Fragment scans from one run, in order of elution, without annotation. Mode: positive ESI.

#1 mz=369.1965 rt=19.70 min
50-100%:
56.9661 / 211.1339 / 324.1270

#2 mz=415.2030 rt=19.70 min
50-100%:
369.1824
15-50%:
369.2050 / 397.3162
4-15%:
195.0702 / 211.0740
0-4%:
56.9677

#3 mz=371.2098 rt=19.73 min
50-100%:
266.9958
15-50%:
73.0475 / 250.9687 / 335.1905 / 353.1983 / 355.0667 / 371.2108
4-15%:
83.0498 / 111.0433 / 133.0115 / 149.0459 / 151.0252 / 178.9605 / 207.0275 / 222.9401 / 248.9876 / 265.0138 / 281.0500

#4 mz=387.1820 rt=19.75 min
50-100%:
369.1674
15-50%:
333.1369 / 351.1556 / 369.1414
4-15%:
109.1006 / 138.9738 / 163.1144 / 269.1674 / 331.1352 / 367.1598
0-4%:
207.0434 / 228.0398 / 329.1082

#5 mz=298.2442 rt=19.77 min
50-100%:
249.9864 / 282.0497
15-50%:
221.9614 / 266.0229
4-15%:
67.0576 / 131.0334 / 192.0043 / 203.9906 / 204.0078 / 208.0322
0-4%:
55.9403

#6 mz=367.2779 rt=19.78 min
50-100%:
331.1711 / 349.2028
15-50%:
195.0978 / 237.0817 / 275.1266 / 293.1454 / 321.1750
4-15%:
105.0709 / 285.1663

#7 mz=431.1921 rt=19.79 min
50-100%:
385.1901
15-50%:
225.0755
4-15%:
267.0960
0-4%:
98.9861

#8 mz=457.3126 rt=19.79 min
50-100%:
413.2613
15-50%:
86.0959 / 201.1634 / 411.1968

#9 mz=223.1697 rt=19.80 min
50-100%:
190.9996 / 207.0309
15-50%:
118.9979 / 162.9708
4-15%:
73.0464 / 75.0268 / 115.0026 / 133.0103 / 148.9535 / 149.0239 / 160.9550 / 164.9856 / 175.9726 / 189.0210 / 209.0125
0-4%:
132.9247 / 133.0188 / 188.9847

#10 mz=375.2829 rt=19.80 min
50-100%:
218.1172 / 271.0010
15-50%:
109.0632 / 128.0626 / 268.9871 / 270.9830
4-15%:
81.0717 / 218.1031

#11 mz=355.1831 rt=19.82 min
50-100%:
250.9647 / 267.0027
15-50%:
73.0502 / 179.1072
4-15%:
84.9650 / 111.0559 / 152.0701 / 165.0951 / 185.1291 / 200.8553

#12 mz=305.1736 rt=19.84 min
50-100%:
79.0532 / 105.0738 / 169.0975 / 175.0761 / 229.0693
15-50%:
69.0747 / 77.0416 / 95.0792 / 129.0692 / 188.0874 / 241.1561
4-15%:
67.0524 / 95.0882 / 97.0649

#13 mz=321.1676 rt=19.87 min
50-100%:
321.1688
15-50%:
147.0779 / 147.1155 / 219.0965 / 238.8365
4-15%:
93.0753 / 165.0679
0-4%:
77.0404

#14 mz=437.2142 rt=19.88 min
50-100%:
437.2119
15-50%:
391.1750
0-4%:
419.2722

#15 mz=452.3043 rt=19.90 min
50-100%:
110.0690 / 156.0747 / 308.0633 / 434.3114
15-50%:
83.0467 / 86.1000 / 139.0456 / 148.0749 / 149.0244 / 233.1134 / 274.1422 / 277.1366 / 307.1434 / 383.1651 / 411.1628
4-15%:
311.1645 / 375.1173 / 416.2666

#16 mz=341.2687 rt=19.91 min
50-100%:
152.0532 / 152.0647 / 165.0787 / 229.0369
15-50%:
85.0646 / 91.0588 / 95.0813 / 139.1154 / 145.1008 / 167.0072 / 223.1097
4-15%:
77.0403 / 81.0755 / 206.0922 / 227.0797

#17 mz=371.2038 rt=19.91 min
50-100%:
266.9977
15-50%:
73.0473 / 248.9905 / 250.9690 / 281.0528 / 355.0688
4-15%:
129.0589 / 133.0215 / 147.0607 / 178.9634 / 206.9922 / 207.0283 / 222.9351 / 265.0257 / 268.9772 / 268.9879 / 371.1987
0-4%:
205.0188

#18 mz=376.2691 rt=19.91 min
50-100%:
277.2115 / 358.2486
15-50%:
81.0768 / 91.0551 / 147.1115 / 171.1190 / 183.1126 / 255.1133 / 295.2182 / 338.2040 / 358.2198
4-15%:
135.1212 / 142.0823 / 177.1324 / 184.1195 / 187.1492 / 195.1373 / 244.1712

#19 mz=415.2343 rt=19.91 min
50-100%:
369.1943
15-50%:
281.1079 / 312.1749
4-15%:
195.0703 / 237.0774 / 256.1851 / 263.0877 / 330.1744 / 333.1671 / 358.2094 / 415.2385
0-4%:
58.0666 / 223.0965 / 299.1034 / 302.1417 / 333.1863 / 351.1796 / 397.2053

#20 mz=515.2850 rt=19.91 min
50-100%:
515.2855
15-50%:
144.1018 / 297.0669 / 353.0256 / 353.2256 / 469.1314
4-15%:
120.0769 / 291.1687

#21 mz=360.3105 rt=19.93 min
50-100%:
231.1542
15-50%:
79.0550 / 188.1123

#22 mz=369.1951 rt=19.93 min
50-100%:
369.1940
15-50%:
281.1048
4-15%:
98.9776 / 195.0672 / 209.0820 / 221.0831 / 223.0992 / 263.1001 / 299.1073 / 333.1622 / 333.1783 / 351.1794
0-4%:
191.0747 / 207.0748 / 221.0936 / 223.1091 / 315.1611 / 351.1965

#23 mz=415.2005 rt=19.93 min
50-100%:
369.1911
4-15%:
132.0810 / 195.0711 / 199.1407 / 209.0836 / 211.0645 / 221.0890 / 256.1928 / 281.0991 / 281.1111 / 312.1640 / 333.1810 / 351.2000
0-4%:
223.1017 / 263.0909 / 312.1506

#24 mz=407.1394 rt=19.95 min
50-100%:
319.1252 / 332.1370 / 347.1290 / 361.1227 / 361.1409
15-50%:
261.0474 / 281.1233 / 293.0910 / 317.1009 / 343.1190 / 348.1284 / 363.1333 / 363.1419 / 363.1524 / 369.2144 / 379.1374
4-15%:
351.1477 / 361.1643

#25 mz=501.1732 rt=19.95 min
50-100%:
276.0930 / 501.1759
4-15%:
261.0622 / 441.1670 / 470.1518 / 471.1691
0-4%:
189.0527

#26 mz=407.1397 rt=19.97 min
50-100%:
407.1360
15-50%:
361.1278 / 363.1463
4-15%:
212.1079 / 313.1075 / 319.1471 / 331.1181 / 332.1371 / 343.1167 / 363.1624
0-4%:
95.0874

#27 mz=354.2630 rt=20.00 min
50-100%:
273.1831
15-50%:
105.0702 / 119.0897 / 133.1029 / 143.0833 / 163.0974 / 175.1087

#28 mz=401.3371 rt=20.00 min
50-100%:
401.3383
15-50%:
365.3138 / 366.2965 / 383.3239
4-15%:
72.0849 / 267.2291 / 288.1148 / 348.2892 / 383.3462 / 384.3060 / 384.3208
0-4%:
81.0703 / 95.0866 / 133.1102 / 135.1147 / 226.1799 / 241.2010 / 320.2885

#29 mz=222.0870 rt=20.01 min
50-100%:
87.0469 / 177.0547
15-50%:
51.0258 / 135.0426 / 145.0299 / 163.1001 / 179.0345
4-15%:
68.0604 / 77.0391 / 82.0659 / 89.0395 / 110.0669 / 130.8954 / 190.9998

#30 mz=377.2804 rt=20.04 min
50-100%:
131.0803 / 171.1065 / 342.2322
15-50%:
72.0825

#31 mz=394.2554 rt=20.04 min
50-100%:
394.2613
15-50%:
394.1945 / 394.2290
4-15%:
394.3206

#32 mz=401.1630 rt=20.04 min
50-100%:
267.2308 / 366.2871 / 383.3125 / 384.3016
15-50%:
72.0843 / 242.1741 / 348.3008 / 365.2324 / 365.3174 / 366.3109 / 383.3350
4-15%:
91.0530 / 165.0960 / 239.0349 / 337.2042

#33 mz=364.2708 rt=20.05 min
50-100%:
293.2133
15-50%:
81.0721 / 121.0991 / 139.1080 / 181.1300 / 185.1184 / 275.1992 / 311.2103 / 329.2350
4-15%:
79.0560 / 93.0674 / 97.1045 / 109.0985 / 119.0819 / 133.0980 / 163.1082 / 209.1189 / 223.1456

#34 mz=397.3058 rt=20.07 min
50-100%:
397.3013
4-15%:
72.0822 / 229.1919 / 240.1586 / 255.1774 / 257.2013 / 266.1661 / 283.2034 / 362.2606 / 379.2830
0-4%:
81.0723 / 119.0849 / 219.0670

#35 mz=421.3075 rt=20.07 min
50-100%:
72.0816 / 173.1003
15-50%:
109.0689

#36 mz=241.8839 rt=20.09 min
50-100%:
141.9590 / 172.8622 / 200.8589
15-50%:
56.9689 / 72.9372 / 79.0576 / 84.9632 / 95.0856 / 97.9603 / 98.9721 / 196.0779
4-15%:
56.9481 / 67.0438 / 122.9491 / 140.9583 / 144.9607 / 155.8604
0-4%:
69.0384

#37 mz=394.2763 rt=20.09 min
50-100%:
359.2188 / 394.2753
15-50%:
149.0219 / 198.0948 / 210.1161 / 263.0924 / 279.0852 / 358.2525 / 376.2579
4-15%:
91.0517 / 95.0841 / 110.9794 / 150.0252 / 155.0892 / 164.0414 / 279.0994 / 317.2268 / 358.2752

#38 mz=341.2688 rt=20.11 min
50-100%:
152.0591
15-50%:
77.0416 / 91.0583 / 151.0520 / 182.0734 / 215.0337 / 229.0330 / 247.0498
4-15%:
65.0420 / 167.0091

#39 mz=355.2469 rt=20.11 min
50-100%:
73.0469 / 267.0023
15-50%:
94.0740 / 165.0751 / 182.0686 / 250.9782
4-15%:
71.0511 / 93.0713 / 105.0767 / 178.9675 / 250.9592

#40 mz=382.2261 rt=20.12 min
50-100%:
295.0844
15-50%:
93.0623
4-15%:
105.0694

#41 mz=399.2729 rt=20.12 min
50-100%:
399.2690
15-50%:
364.2705
4-15%:
57.0727 / 222.1188 / 268.1798 / 284.0899

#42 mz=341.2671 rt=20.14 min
50-100%:
152.0614 / 165.0757 / 168.0502 / 228.0862
15-50%:
93.0739 / 151.0510 / 152.0508 / 153.0697 / 229.0436 / 241.1078

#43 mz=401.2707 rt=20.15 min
50-100%:
301.1667 / 337.1923 / 365.1905
4-15%:
72.0801 / 133.0922

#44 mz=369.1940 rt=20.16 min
50-100%:
333.1724 / 369.1993
15-50%:
251.0983 / 281.1040 / 351.1875
4-15%:
110.9746 / 195.0702 / 209.0821 / 221.0804 / 223.0964 / 237.0733 / 263.0930 / 281.1277
0-4%:
159.0426 / 167.0421 / 181.0571 / 253.1035 / 263.1131

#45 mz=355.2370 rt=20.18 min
50-100%:
165.0685 / 250.9630 / 267.0086
15-50%:
73.0494 / 152.0623 / 165.0489 / 205.0775 / 266.9890
4-15%:
107.0870 / 195.1000

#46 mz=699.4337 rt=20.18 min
50-100%:
369.1938 / 699.4275
15-50%:
333.1750
4-15%:
251.0958 / 351.1879
0-4%:
223.1033 / 281.1099 / 353.2223 / 387.1944 / 681.4310

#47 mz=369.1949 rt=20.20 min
50-100%:
251.0920 / 333.1727 / 369.1898
4-15%:
96.9944 / 195.0673 / 207.0709 / 211.0634 / 223.1057 / 237.0813 / 281.1017 / 315.1662 / 351.1840
0-4%:
71.9521 / 147.0087 / 181.0476 / 219.0628 / 263.0905 / 351.1638

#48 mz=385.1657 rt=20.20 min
50-100%:
267.0650
15-50%:
211.0398 / 249.0556 / 349.1486
4-15%:
72.9390 / 126.9827 / 150.9808 / 165.0402 / 199.0123 / 209.0235 / 219.0437 / 223.0378 / 237.0503 / 239.0722 / 265.0559 / 265.0642 / 279.0774 / 367.1583

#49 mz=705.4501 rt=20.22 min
50-100%:
375.2137
15-50%:
705.4545
4-15%:
243.0967 / 339.1758 / 351.2075 / 353.2318 / 357.1448 / 357.2008 / 449.2544 / 513.3042 / 549.3474 / 685.4402
0-4%:
225.0884 / 337.1901 / 337.2033 / 339.1957 / 339.2170 / 567.3292

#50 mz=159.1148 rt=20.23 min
50-100%:
55.9385 / 72.9385
15-50%:
71.9312
4-15%:
56.9445 / 72.0437 / 89.9427 / 115.0557 / 117.9345 / 128.9534 / 131.0802
0-4%:
51.0277 / 90.9528 / 96.9608 / 100.9539 / 113.9674 / 117.0691 / 128.0632 / 128.9459

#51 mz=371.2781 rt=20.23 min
50-100%:
266.9990
15-50%:
73.0482 / 248.9866 / 250.9688 / 281.0516 / 355.0692
4-15%:
147.0626 / 178.9615 / 206.9942 / 222.9419 / 265.0182 / 266.1477 / 268.9812
0-4%:
101.0609 / 133.0113 / 205.0171 / 207.0364 / 339.0419

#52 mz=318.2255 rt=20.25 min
50-100%:
120.0866 / 160.0790 / 160.1321 / 184.8670 / 216.1339
15-50%:
72.9387 / 91.0549 / 95.0840 / 148.9673

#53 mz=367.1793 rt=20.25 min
50-100%:
211.0648 / 228.0393 / 257.1890 / 331.1519 / 349.2160
15-50%:
110.9752 / 181.0587 / 207.0648 / 225.0147 / 227.0340 / 349.1574
4-15%:
181.0455 / 226.0558

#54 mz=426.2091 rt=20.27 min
50-100%:
227.0358 / 267.0658
15-50%:
225.0232 / 228.0365 / 239.0724 / 244.0503 / 262.0662 / 349.1459 / 367.1538 / 426.2104
4-15%:
134.9888 / 151.0268 / 165.0235 / 211.0428 / 223.0465 / 245.0430 / 385.1603 / 385.1805

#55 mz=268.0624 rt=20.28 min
50-100%:
227.0369
15-50%:
150.9800 / 207.0095 / 209.0246 / 225.0208
4-15%:
67.0598 / 70.9535 / 72.9377 / 81.0736 / 82.9601 / 100.9290 / 112.9700 / 126.9441 / 153.0008 / 168.9965 / 174.9930 / 179.0100 / 245.0564

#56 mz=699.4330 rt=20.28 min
50-100%:
369.1944 / 699.4329
15-50%:
333.1743
4-15%:
211.0649 / 251.0954 / 351.1823
0-4%:
387.2041

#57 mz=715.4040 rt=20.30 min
50-100%:
267.0671 / 349.1466 / 367.1551 / 385.1661 / 715.4059
15-50%:
227.0345
4-15%:
211.0428 / 239.0706 / 255.0355 / 268.0679 / 350.1501 / 368.1641 / 386.1722 / 438.1718 / 439.1752 / 597.2963 / 697.3986
0-4%:
225.0158

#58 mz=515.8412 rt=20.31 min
50-100%:
369.1905
15-50%:
211.0634 / 251.0912 / 333.1728 / 334.1691 / 370.1915
4-15%:
155.1076 / 171.1040 / 195.0619 / 195.1420 / 223.0958 / 252.0939 / 315.1609 / 350.7275 / 351.1774 / 351.1892 / 352.1878 / 370.2076

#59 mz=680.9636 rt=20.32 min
50-100%:
369.1981
15-50%:
251.0910 / 333.1700 / 370.1991
4-15%:
149.1310 / 171.1040 / 195.1346 / 195.1421 / 211.0606 / 277.2164 / 295.2304 / 334.1823 / 350.7317 / 351.1839
0-4%:
296.2364 / 313.2322 / 341.7177 / 542.3082

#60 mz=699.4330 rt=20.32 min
50-100%:
369.1920 / 699.4290
15-50%:
333.1728
4-15%:
211.0627 / 251.0956 / 351.1837
0-4%:
223.1006 / 387.2038

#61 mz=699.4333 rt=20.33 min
50-100%:
369.1941 / 699.4338
15-50%:
333.1735
4-15%:
211.0632 / 251.0953 / 351.1822
0-4%:
223.1015 / 387.2034

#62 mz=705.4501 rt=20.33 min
50-100%:
375.2110
4-15%:
243.0973 / 339.1899 / 357.1982 / 531.3223 / 685.4379
0-4%:
225.0873 / 239.1035 / 321.1836 / 337.1949 / 353.2331 / 374.0234 / 409.2340 / 449.2583 / 549.3200 / 567.3319 / 613.3698 / 613.4155

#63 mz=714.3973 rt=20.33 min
50-100%:
267.0679 / 349.1468 / 367.1529 / 385.1681
15-50%:
227.0369 / 266.0641 / 348.1458 / 438.1726 / 478.1967 / 557.2662 / 578.2956 / 596.2971 / 714.4036
4-15%:
239.0731 / 332.1431 / 366.1545 / 560.2681 / 678.3837

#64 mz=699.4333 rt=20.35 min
50-100%:
369.1944 / 699.4337
15-50%:
333.1715
4-15%:
211.0617 / 251.0957 / 351.1812

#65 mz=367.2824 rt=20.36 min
50-100%:
367.2812
15-50%:
227.0283 / 228.0367
4-15%:
91.0585 / 180.9997 / 321.2010 / 349.1599 / 349.1836
0-4%:
56.9418 / 98.9568 / 225.0156

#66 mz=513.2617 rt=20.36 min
50-100%:
513.2637
4-15%:
341.2798 / 369.2054
0-4%:
369.1813 / 370.1541

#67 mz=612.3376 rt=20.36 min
50-100%:
355.0547 / 357.0662 / 388.2173 / 388.2354
15-50%:
221.0816 / 266.9955 / 282.0451 / 283.0652 / 291.1654 / 322.1729 / 355.0815 / 356.0695 / 612.3346
4-15%:
73.0535 / 268.9981 / 291.1759 / 357.0985 / 388.2019

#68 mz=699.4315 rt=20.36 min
50-100%:
369.1929 / 699.4335
15-50%:
333.1720
4-15%:
211.0635 / 251.0959 / 351.1825

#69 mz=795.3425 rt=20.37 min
50-100%:
759.3543
15-50%:
429.1231 / 429.1424 / 465.1016 / 465.2474 / 602.2524 / 757.3470
4-15%:
465.1333 / 601.2399 / 699.4564
0-4%:
211.0574

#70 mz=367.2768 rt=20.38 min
50-100%:
367.2777
15-50%:
211.0656 / 228.0294 / 228.0448 / 331.1175 / 349.1306
4-15%:
124.9676 / 126.9450 / 207.0742 / 226.0147 / 227.0300 / 257.0558
0-4%:
55.9321

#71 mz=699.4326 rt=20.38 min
50-100%:
369.1943 / 699.4343
15-50%:
333.1720
4-15%:
211.0639 / 251.0938 / 351.1836

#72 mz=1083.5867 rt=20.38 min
50-100%:
753.3529 / 1083.6016
15-50%:
595.2062 / 595.2347 / 753.3259
4-15%:
387.1667 / 477.1049 / 517.1403 / 577.2230 / 596.2371 / 635.2293 / 635.2738 / 735.3357 / 753.2917 / 754.3583
0-4%:
577.1861 / 578.2023 / 635.2582

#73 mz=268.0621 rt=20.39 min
50-100%:
227.0332
15-50%:
56.9455 / 153.0282 / 154.9788 / 179.0102 / 180.9931 / 181.0222 / 209.0229 / 241.0229
4-15%:
55.9360 / 101.9405 / 114.9476 / 120.9738 / 138.9818 / 151.0167 / 174.9831 / 179.0199 / 197.0270

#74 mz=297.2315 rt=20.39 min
50-100%:
248.9908 / 265.0187 / 281.0504
15-50%:
190.9954
4-15%:
67.0583 / 73.0486 / 79.0555 / 95.0781 / 164.9848 / 176.9854 / 179.0037 / 192.9762 / 203.0015 / 205.0149 / 207.0318 / 279.2167
0-4%:
112.1221 / 165.0746

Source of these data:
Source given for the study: vinegar
Instrument: Agilent 5977B,  TripleTOF5600
Material: commercial vinegar
Project: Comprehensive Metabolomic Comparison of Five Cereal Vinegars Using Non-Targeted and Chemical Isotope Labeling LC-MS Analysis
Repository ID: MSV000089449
